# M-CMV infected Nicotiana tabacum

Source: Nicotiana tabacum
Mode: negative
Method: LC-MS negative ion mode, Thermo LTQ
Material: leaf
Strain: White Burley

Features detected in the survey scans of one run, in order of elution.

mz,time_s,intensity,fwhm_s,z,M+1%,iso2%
305.1,93,1.8e3,2,-,-,-
278.5,93,9.2e2,5,-,-,-
360.3,93,5.8e2,3,-,-,-
349.2,93,5.3e2,4,-,-,-
343.1,93,1.5e3,2,-,-,-
345.3,93,6.5e2,5,-,-,-
444.3,93,5.4e2,7,-,-,-
285.1,94,2.5e3,2,-,-,-
382.2,94,1.5e3,2,1,29,-
445.2,94,9.0e2,2,1,41,-
548.3,94,7.4e2,2,-,-,-
359.2,94,7.4e2,3,-,-,-
418.4,94,2.5e3,2,-,-,-
727.3,94,1.8e3,1,-,-,-
377.3,94,9.8e2,3,-,-,-
302.3,94,6.4e2,4,-,-,-
371.2,94,5.4e2,6,-,-,-
138.0,95,4.5e3,3,-,-,-
431.0,95,2.9e3,2,1,16,28
469.1,95,1.4e3,2,-,-,-
747.0,95,9.8e2,2,-,-,-
224.1,95,8.7e2,5,-,-,-
236.1,95,8.5e2,4,-,-,-
588.2,95,7.6e2,2,-,-,-
216.2,95,6.3e2,4,-,-,-
481.2,95,5.6e2,3,-,-,-
251.1,95,1.5e3,4,-,-,-
160.2,95,1.5e3,9,-,-,-
971.6,95,1.4e3,1,-,-,-
295.2,95,1.0e3,5,-,-,-
827.2,95,6.9e2,3,-,-,-
196.2,95,6.0e2,11,-,-,-
347.2,95,5.4e2,3,-,-,-
332.0,96,1.5e3,2,-,-,-
353.1,96,1.5e3,4,-,-,-
336.2,96,8.2e2,2,-,-,-
268.2,96,7.9e2,4,-,-,-
274.2,96,7.2e2,2,-,-,-
252.1,96,7.1e2,2,-,-,-
328.0,96,6.3e2,5,-,-,-
